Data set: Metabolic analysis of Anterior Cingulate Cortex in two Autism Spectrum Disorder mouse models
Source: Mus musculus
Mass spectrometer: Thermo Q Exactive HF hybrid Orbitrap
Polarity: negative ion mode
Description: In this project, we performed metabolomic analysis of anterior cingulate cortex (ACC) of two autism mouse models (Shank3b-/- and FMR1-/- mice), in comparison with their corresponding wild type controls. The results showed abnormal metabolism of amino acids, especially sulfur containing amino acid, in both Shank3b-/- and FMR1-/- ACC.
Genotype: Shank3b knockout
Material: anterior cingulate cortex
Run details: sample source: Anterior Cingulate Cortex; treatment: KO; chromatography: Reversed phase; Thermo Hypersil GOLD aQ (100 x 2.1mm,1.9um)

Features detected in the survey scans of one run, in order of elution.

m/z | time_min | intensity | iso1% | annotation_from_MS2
116.9289 | 1.06 | 1.0e7 | - |
194.9062 | 1.06 | 1.5e6 | - |
360.0017 | 1.08 | 1.4e6 | 12 |
303.0840 | 1.09 | 1.5e7 | 12 | spaglumic acid, C11H16N2O8 [M-H]-
285.0735 | 1.09 | 1.4e7 | 11 |
338.9895 | 1.09 | 7.2e6 | 7 | C6H13O12P2-
403.0095 | 1.09 | 2.9e6 | 19 |
363.8788 | 1.09 | 2.5e6 | - |
364.8761 | 1.09 | 1.8e6 | - |
191.0203 | 1.10 | 5.0e7 | 6 | Citric acid, C6H8O7 [M-H]-
307.9589 | 1.10 | 9.6e6 | - |
306.9613 | 1.10 | 8.8e6 | - |
246.9399 | 1.10 | 5.5e6 | 4 |
294.9941 | 1.10 | 3.9e6 | - |
203.9479 | 1.10 | 3.9e6 | 4 |
111.0092 | 1.10 | 3.4e6 | 4 | C5H3O3-
308.9560 | 1.10 | 2.9e6 | 10 |
158.9395 | 1.10 | 2.6e6 | - |
130.0513 | 1.11 | 3.7e6 | - | C5H8NO3-
134.8952 | 1.11 | 1.6e6 | - |
232.9400 | 1.11 | 1.6e6 | - |
115.9211 | 1.11 | 1.5e6 | - |
275.0224 | 1.13 | 3.0e7 | 8 |
273.9668 | 1.13 | 1.7e7 | 10 |
275.0892 | 1.13 | 1.4e7 | 10 |
333.0279 | 1.13 | 9.1e6 | - |
274.0259 | 1.13 | 6.8e6 | - |
421.9887 | 1.13 | 5.8e6 | - |
422.9865 | 1.13 | 4.0e6 | - |
184.9861 | 1.13 | 3.6e6 | - |
290.9801 | 1.13 | 3.2e6 | - |
219.0123 | 1.13 | 2.7e6 | - |
401.0512 | 1.13 | 2.7e6 | 11 |
423.9837 | 1.13 | 2.3e6 | - |
161.0067 | 1.13 | 2.3e6 | - |
166.9756 | 1.13 | 2.1e6 | - |
332.0316 | 1.13 | 2.0e6 | - |
266.9010 | 1.13 | 1.8e6 | - |
331.9486 | 1.13 | 1.8e6 | - |
133.0146 | 1.14 | 5.7e7 | 4 | C4H5O5-
115.0041 | 1.14 | 9.0e6 | 5 |
178.8849 | 1.14 | 6.0e6 | - |
349.0227 | 1.14 | 6.0e6 | - |
138.9712 | 1.14 | 3.6e6 | - |
112.9377 | 1.14 | 3.4e6 | - |
344.9172 | 1.14 | 2.5e6 | - |
407.0282 | 1.14 | 2.2e6 | - |
210.0291 | 1.14 | 1.9e6 | - |
152.9868 | 1.14 | 1.7e6 | - |
268.9165 | 1.14 | 1.4e6 | - |
348.0264 | 1.14 | 1.3e6 | - |
196.8953 | 1.15 | 8.2e6 | - |
371.0715 | 1.15 | 4.1e6 | 15 |
259.0229 | 1.15 | 3.9e6 | - |
168.9912 | 1.15 | 2.7e6 | - |
174.0409 | 1.16 | 4.1e8 | 7 |
194.9471 | 1.16 | 2.9e7 | - |
176.9364 | 1.16 | 2.0e7 | - |
130.0514 | 1.16 | 1.8e7 | 4 | C5H8NO3-
294.0005 | 1.16 | 9.6e6 | - |
314.9063 | 1.16 | 9.4e6 | - |
229.0124 | 1.16 | 7.0e6 | - |
114.0201 | 1.16 | 6.0e6 | 6 |
292.9243 | 1.16 | 5.6e6 | - |
156.0308 | 1.16 | 4.0e6 | 6 | C6H6NO4-
173.0097 | 1.16 | 3.7e6 | 11 |
237.9894 | 1.16 | 3.7e6 | - |
289.1162 | 1.16 | 3.0e6 | - |
329.0612 | 1.16 | 2.9e6 | - |
158.9258 | 1.16 | 2.4e6 | - |
272.0183 | 1.16 | 1.7e6 | - |
286.9253 | 1.16 | 1.7e6 | - |
326.9905 | 1.16 | 1.6e6 | - |
475.9908 | 1.16 | 1.6e6 | - |
300.0497 | 1.16 | 1.6e6 | - |
333.0603 | 1.16 | 1.5e6 | - |
599.0987 | 1.16 | 1.5e6 | - |
300.9410 | 1.16 | 1.5e6 | - |
132.0306 | 1.18 | 1.0e8 | 4 |
216.9290 | 1.18 | 1.0e7 | - |
140.0123 | 1.18 | 1.0e7 | - |
425.0820 | 1.18 | 7.1e6 | 18 |
266.0054 | 1.18 | 6.3e6 | - |
336.8884 | 1.18 | 4.8e6 | - |
251.9897 | 1.18 | 4.6e6 | - |
232.9030 | 1.18 | 4.6e6 | - |
301.0662 | 1.18 | 3.7e6 | - |
565.0492 | 1.18 | 3.6e6 | 15 | Uridine diphosphate glucose, C15H24N2O17P2 [M-H]-
330.8803 | 1.18 | 3.6e6 | - |
352.8623 | 1.18 | 3.6e6 | - |
198.9184 | 1.18 | 3.2e6 | - |
244.0233 | 1.18 | 3.1e6 | - |
259.9712 | 1.18 | 2.9e6 | - |
343.0767 | 1.18 | 2.3e6 | - |
315.0819 | 1.18 | 2.2e6 | - |
318.8774 | 1.18 | 2.2e6 | - |
280.0364 | 1.18 | 1.8e6 | - |
296.0091 | 1.18 | 1.7e6 | - |
309.9746 | 1.18 | 1.6e6 | - |
315.9823 | 1.18 | 1.4e6 | - |
146.0463 | 1.19 | 1.3e8 | 5 | C5H8NO4-
128.0358 | 1.19 | 1.2e7 | 5 |
129.0198 | 1.19 | 3.7e6 | 7 |
168.0283 | 1.19 | 3.6e6 | - |
168.0436 | 1.19 | 3.1e6 | - | C4H11NO4P-
173.9978 | 1.19 | 3.0e6 | - |
178.9732 | 1.19 | 2.8e6 | - |
221.9850 | 1.19 | 2.7e6 | - |
242.0807 | 1.19 | 2.5e6 | - |
287.9878 | 1.19 | 2.2e6 | - |
303.9615 | 1.19 | 2.1e6 | - |
363.9263 | 1.19 | 2.1e6 | - |
413.0342 | 1.19 | 1.9e6 | - |
281.9794 | 1.19 | 1.9e6 | - |
321.0383 | 1.19 | 1.7e6 | 14 |
287.0504 | 1.19 | 1.6e6 | - |
401.9385 | 1.19 | 1.6e6 | - |
188.0570 | 1.19 | 1.4e6 | - | N-acetyl-dl-glutamic acid, C7H11NO5 [M-H]-
134.8951 | 1.20 | 1.1e7 | - |
243.9668 | 1.20 | 6.5e6 | - |
135.0304 | 1.20 | 6.4e6 | - |
293.0434 | 1.20 | 3.6e6 | - |
147.0304 | 1.20 | 3.5e6 | - |
136.8922 | 1.20 | 3.5e6 | - |
259.9407 | 1.20 | 3.4e6 | - |
279.0276 | 1.20 | 2.5e6 | - |
154.9288 | 1.20 | 2.1e6 | - |
379.9005 | 1.20 | 2.0e6 | - |
204.0050 | 1.20 | 1.6e6 | - |
611.1464 | 1.20 | 1.4e6 | 26 |
295.0018 | 1.20 | 1.4e6 | - |
161.0461 | 1.20 | 1.4e6 | - |
390.9643 | 1.20 | 1.3e6 | - |
124.0078 | 1.22 | 1.6e8 | 2 |
175.0252 | 1.22 | 8.7e7 | 6 | C6H7O6-
179.0566 | 1.22 | 2.3e7 | 6 |
215.0335 | 1.22 | 1.9e7 | 6 |
271.0048 | 1.22 | 1.4e7 | - | C4H12N2NaO6S2-
239.0780 | 1.22 | 1.3e7 | 8 |
286.9788 | 1.22 | 1.2e7 | - |
181.9666 | 1.22 | 5.7e6 | - |
197.9404 | 1.22 | 3.2e6 | - |
142.9991 | 1.22 | 2.8e6 | - |
309.0175 | 1.22 | 2.4e6 | - |
249.0227 | 1.22 | 2.2e6 | - | C4H13N2O6S2-
105.0197 | 1.22 | 1.9e6 | - |
183.9635 | 1.22 | 1.9e6 | - |
406.9386 | 1.22 | 1.8e6 | - |
288.9753 | 1.22 | 1.6e6 | - |
131.0467 | 1.22 | 1.6e6 | - |
606.0763 | 1.22 | 1.5e6 | - |
208.9853 | 1.22 | 1.5e6 | - |
330.9994 | 1.22 | 1.5e6 | - |
433.9759 | 1.22 | 1.4e6 | - |
445.0546 | 1.22 | 1.4e6 | - | C11H19N4O11P2-
145.0624 | 1.23 | 6.4e7 | 5 |
102.0565 | 1.23 | 9.9e6 | 3 |
292.0595 | 1.23 | 4.7e6 | 8 |
127.0518 | 1.23 | 4.0e6 | - | C5H7N2O2-
308.0997 | 1.23 | 2.6e6 | 11 |
104.0358 | 1.23 | 2.4e6 | - |
203.0211 | 1.23 | 2.1e6 | - |
187.0425 | 1.25 | 5.8e7 | - |
269.0886 | 1.25 | 6.3e6 | 10 |
118.0515 | 1.25 | 3.9e6 | - |
308.0334 | 1.25 | 3.9e6 | - |
146.9836 | 1.25 | 2.4e6 | - |
206.0110 | 1.25 | 2.4e6 | - |
313.1140 | 1.25 | 2.0e6 | - |
201.0388 | 1.26 | 6.6e7 | 5 |
217.0127 | 1.26 | 2.4e7 | 6 |
257.0764 | 1.26 | 1.2e7 | 8 |
236.0218 | 1.26 | 7.2e6 | - |
251.9958 | 1.26 | 5.3e6 | - |
273.0503 | 1.26 | 4.9e6 | 8 |
230.0653 | 1.26 | 4.0e6 | - |
227.0657 | 1.26 | 3.3e6 | 9 |
243.0395 | 1.26 | 2.1e6 | 15 |
216.0496 | 1.26 | 1.9e6 | - |
184.0597 | 1.26 | 1.5e6 | - |
246.0392 | 1.26 | 1.4e6 | - |
171.0281 | 1.28 | 1.5e7 | 5 |
187.0021 | 1.28 | 5.3e6 | 5 |
200.0546 | 1.28 | 1.8e6 | - |
214.0703 | 1.28 | 1.5e6 | - |
293.0337 | 1.31 | 2.9e6 | - |
277.0595 | 1.31 | 2.5e6 | - |
283.1144 | 1.32 | 3.3e7 | 7 |
299.0883 | 1.32 | 3.2e7 | 9 |
130.0627 | 1.32 | 2.2e7 | 4 |
212.0660 | 1.32 | 2.1e7 | 6 |
242.0765 | 1.32 | 1.5e7 | 7 |
258.0504 | 1.32 | 8.6e6 | 7 |
452.1404 | 1.32 | 5.5e6 | - |
468.1143 | 1.32 | 5.0e6 | - |
298.1141 | 1.32 | 3.7e6 | 7 |
314.0882 | 1.32 | 3.3e6 | - |
621.1662 | 1.32 | 2.4e6 | - |
154.0628 | 1.32 | 2.1e6 | - |
189.0581 | 1.32 | 1.9e6 | - |
436.1663 | 1.32 | 1.9e6 | - |
397.0656 | 1.32 | 1.7e6 | - |
241.0926 | 1.32 | 1.7e6 | - |
463.0953 | 1.32 | 1.6e6 | - |
198.0501 | 1.32 | 1.5e6 | - |
392.0465 | 1.32 | 1.4e6 | 13 |
128.0358 | 1.33 | 3.4e7 | 5 |
228.0399 | 1.33 | 1.4e7 | 6 | C4H11N3O6P-
281.0875 | 1.33 | 8.5e6 | 9 |
297.0615 | 1.33 | 7.4e6 | - |
479.0691 | 1.33 | 2.8e6 | 12 |
240.0497 | 1.33 | 2.8e6 | - |
112.0521 | 1.33 | 2.4e6 | - |
550.1175 | 1.33 | 2.0e6 | - |
310.0432 | 1.33 | 2.0e6 | 9 |
381.0916 | 1.33 | 1.9e6 | - |
495.0432 | 1.33 | 1.8e6 | 12 |
577.0462 | 1.33 | 1.6e6 | 15 |
239.1156 | 1.33 | 1.5e6 | - |
450.1135 | 1.33 | 1.5e6 | - |
466.0873 | 1.33 | 1.5e6 | - |
637.1404 | 1.33 | 1.4e6 | - |
566.0914 | 1.33 | 1.3e6 | - |
114.0565 | 1.34 | 8.9e6 | 5 |
210.0390 | 1.34 | 3.6e6 | 7 |
226.0130 | 1.34 | 2.4e6 | 8 |
408.0205 | 1.34 | 2.3e6 | 13 |
267.1081 | 1.34 | 1.9e6 | - |
505.9978 | 1.34 | 1.6e6 | 14 |
423.9947 | 1.34 | 1.5e6 | 11 |
490.0239 | 1.34 | 1.4e6 | 15 |
173.0097 | 1.36 | 2.2e6 | 7 |
196.0596 | 1.36 | 1.9e6 | - |
167.0216 | 1.37 | 2.3e6 | - | Uric acid, C5H4N4O3 [M-H]-
347.0407 | 1.37 | 1.8e6 | - | Inosine-5'-monophosphate, C10H13N4O8P [M-H]-
129.0199 | 1.39 | 2.0e6 | - |
222.0990 | 1.39 | 1.6e6 | - |
217.0836 | 1.39 | 1.5e6 | - | C8H13N2O5-
116.0721 | 1.40 | 8.2e6 | 5 |
320.9979 | 1.40 | 4.1e6 | 8 |
223.0206 | 1.40 | 2.8e6 | 6 |
198.0753 | 1.40 | 2.7e6 | 8 |
214.0493 | 1.40 | 2.2e6 | 8 | C5H13NO6P-
305.0239 | 1.40 | 1.5e6 | 11 |
614.9299 | 1.40 | 1.3e6 | 14 |
141.0174 | 1.42 | 4.7e7 | 4 |
156.9913 | 1.42 | 3.1e7 | 4 |
336.9719 | 1.42 | 5.1e6 | 10 |
434.9492 | 1.42 | 4.0e6 | 11 |
238.9946 | 1.42 | 3.8e6 | 7 |
418.9753 | 1.42 | 3.5e6 | 11 |
352.9457 | 1.42 | 2.9e6 | 9 |
127.0017 | 1.42 | 2.5e6 | 4 |
516.9523 | 1.42 | 2.1e6 | 16 |
450.9232 | 1.42 | 1.9e6 | 12 |
532.9263 | 1.42 | 1.8e6 | 14 |
254.9685 | 1.42 | 1.7e6 | 6 |
403.0011 | 1.42 | 1.7e6 | 11 |
513.9321 | 1.42 | 1.5e6 | 37 |
142.9757 | 1.43 | 1.6e6 | - |
431.9288 | 1.45 | 1.5e6 | 25 |
317.9773 | 1.47 | 1.6e6 | - |
415.9548 | 1.47 | 1.4e6 | - |
333.9513 | 1.50 | 1.6e6 | - |
145.0987 | 1.51 | 1.5e6 | 7 |
332.9537 | 1.51 | 1.4e6 | - |
111.0203 | 1.59 | 7.7e6 | 4 |
115.9211 | 1.68 | 4.8e6 | - |
160.9360 | 1.70 | 3.8e6 | - |
148.0443 | 1.74 | 3.5e6 | - |
160.9360 | 1.75 | 4.6e6 | - |
160.9360 | 1.81 | 5.5e6 | - |
160.9360 | 1.84 | 5.1e6 | - |
180.0670 | 1.94 | 9.8e6 | - | Tyrosine, C9H11NO3 [M-H]-
117.9291 | 1.98 | 1.9e6 | - |
238.9133 | 1.98 | 1.3e6 | - |
135.0315 | 1.99 | 5.1e7 | 5 | C5H3N4O-
160.9360 | 1.99 | 4.8e6 | - |
250.9726 | 1.99 | 3.1e6 | - |
234.9575 | 1.99 | 2.0e6 | - |
250.9520 | 1.99 | 1.7e6 | 11 |
116.9289 | 1.99 | 1.8e7 | - |
251.9704 | 1.99 | 4.4e6 | 5 |
135.0316 | 2.00 | 4.9e7 | 6 | C5H3N4O-
151.0266 | 2.00 | 2.5e7 | 5 |
327.9869 | 2.04 | 1.5e6 | - |
160.9360 | 2.13 | 4.8e6 | - |
130.0877 | 2.15 | 1.3e7 | - |
243.0627 | 2.18 | 9.5e6 | 9 |
370.9234 | 2.25 | 1.7e6 | - |
160.9360 | 2.28 | 4.5e6 | - |
115.9211 | 2.29 | 4.7e6 | - |
306.0500 | 2.31 | 1.5e6 | - |
307.0478 | 2.31 | 3.9e6 | - |
130.0877 | 2.32 | 3.6e7 | 6 |
117.9291 | 2.34 | 1.8e6 | - |
158.9395 | 2.36 | 3.1e6 | - |
369.9258 | 2.47 | 1.7e6 | - |
235.9742 | 2.48 | 2.9e7 | - |
234.9763 | 2.48 | 1.7e7 | - |
236.9716 | 2.53 | 6.5e6 | - |
218.1039 | 2.53 | 1.9e6 | 10 | pantothenic acid, C9H17NO5 [M-H]-
117.9291 | 3.05 | 1.8e6 | - |
160.9360 | 3.11 | 3.4e6 | - |
443.0366 | 3.22 | 1.6e6 | - |
444.0345 | 3.23 | 1.5e6 | - |
267.0740 | 3.23 | 5.1e7 | 10 |
117.9291 | 3.23 | 2.0e6 | - |
158.9396 | 3.27 | 3.5e6 | - |
160.9360 | 3.27 | 3.3e6 | - |
194.9063 | 3.27 | 2.2e6 | - |
117.9291 | 3.27 | 2.0e6 | - |
117.9291 | 3.30 | 1.8e6 | - |
117.9291 | 3.44 | 1.6e6 | - |
282.0851 | 3.46 | 4.3e6 | - |
160.9360 | 3.56 | 2.7e6 | - |
117.9291 | 3.65 | 1.4e6 | - |
117.9291 | 3.91 | 1.4e6 | - |
160.9360 | 4.02 | 3.6e6 | - |
117.9291 | 4.05 | 1.6e6 | - |
160.9361 | 4.07 | 3.3e6 | - |
117.9291 | 4.49 | 1.4e6 | - |
160.9360 | 4.54 | 2.8e6 | - |
117.9291 | 4.55 | 1.4e6 | - |
164.0722 | 4.62 | 3.3e6 | - |
158.9396 | 4.69 | 2.9e6 | - |
160.9361 | 4.71 | 4.5e6 | - |
158.9396 | 4.74 | 3.0e6 | - |
164.0722 | 4.75 | 1.1e7 | 9 | C9H11NO2 [M-H]-
160.9361 | 4.77 | 4.9e6 | - |
158.9396 | 4.77 | 2.9e6 | - |
117.9291 | 4.77 | 1.8e6 | - |
160.9361 | 5.15 | 5.0e6 | - |
115.9211 | 5.43 | 4.7e6 | - |
117.9291 | 5.44 | 1.6e6 | - |
160.9361 | 5.83 | 6.6e6 | - |
203.0833 | 6.14 | 9.1e6 | 10 | Tryptophan, C11H12N2O2 [M-H]-
160.9361 | 6.16 | 7.3e6 | - |
784.1526 | 7.11 | 1.5e6 | 34 |
160.9361 | 7.33 | 6.8e6 | - |
130.9446 | 7.76 | 1.3e6 | - |
121.0300 | 7.83 | 1.5e6 | - |
130.9447 | 8.47 | 1.7e6 | - |
115.9212 | 8.91 | 1.7e7 | - |
160.9361 | 8.92 | 8.4e6 | - |
1239.3688 | 8.92 | 3.2e6 | 127 |
1239.6195 | 8.93 | 4.5e6 | 26 |
1240.1206 | 8.93 | 3.1e6 | - |
149.0612 | 8.95 | 2.4e7 | 9 |
130.9447 | 8.97 | 2.1e6 | - |
160.9361 | 9.02 | 7.9e6 | - |
1185.6011 | 9.03 | 1.5e6 | 24 |
130.9446 | 9.47 | 2.1e6 | - |
100.9340 | 10.63 | 1.6e6 | - |
130.9447 | 10.67 | 2.6e6 | - |
143.1082 | 10.76 | 1.5e6 | 9 |
242.1768 | 10.81 | 3.2e6 | 13 | C13H24NO3-
130.9446 | 10.85 | 2.7e6 | - |
200.8596 | 10.89 | 5.1e6 | - |
100.9340 | 11.24 | 1.9e6 | - |
143.1082 | 11.31 | 3.7e6 | 8 |
351.2186 | 11.32 | 1.4e6 | 22 |
130.9446 | 11.34 | 2.9e6 | - |
100.9340 | 11.41 | 2.0e6 | - |
351.2186 | 11.47 | 2.8e6 | 21 |
315.1974 | 11.47 | 2.1e6 | 20 |
333.2081 | 11.47 | 1.8e6 | 22 |
353.2343 | 11.50 | 7.1e6 | 21 |
239.0680 | 11.63 | 3.4e6 | 10 | C10H11N2O5-
217.8545 | 11.82 | 1.4e6 | - |
236.1060 | 11.87 | 2.9e6 | 13 |
221.1554 | 11.87 | 1.4e6 | 16 |
293.1767 | 11.87 | 7.4e6 | 18 | C17H25O4-
118.9247 | 11.95 | 1.8e6 | - |
160.9361 | 11.96 | 1.0e7 | - |
134.8951 | 11.96 | 3.6e6 | - |
204.9429 | 11.96 | 2.2e6 | - |
374.2457 | 11.98 | 5.0e7 | 22 | C21H32N3O3-
434.2671 | 11.98 | 8.1e6 | 26 |
130.9446 | 11.98 | 6.0e6 | 1 |
100.9340 | 11.98 | 3.3e6 | - |
117.9291 | 11.98 | 1.8e6 | - |
506.1975 | 11.98 | 1.4e6 | 32 |
116.9289 | 11.99 | 1.6e7 | - |
160.9360 | 11.99 | 1.0e7 | - |
216.8544 | 12.04 | 6.3e6 | - |
445.1874 | 12.07 | 7.1e7 | 27 |
160.9360 | 12.07 | 1.0e7 | - |
431.1721 | 12.07 | 1.6e6 | 24 |
142.9254 | 12.08 | 4.0e6 | - |
157.1238 | 12.12 | 3.1e7 | 9 |
159.9397 | 12.20 | 2.7e6 | - |
223.0289 | 12.21 | 6.1e6 | - |
239.0603 | 12.21 | 3.0e6 | - | C8H15O6S-
174.9516 | 12.24 | 1.8e6 | - |
232.0474 | 12.24 | 1.6e6 | - |
115.9211 | 12.28 | 4.1e7 | 12 |
218.0317 | 12.28 | 7.0e6 | - |
219.0280 | 12.28 | 5.5e6 | - |
100.9340 | 12.28 | 3.5e6 | - |
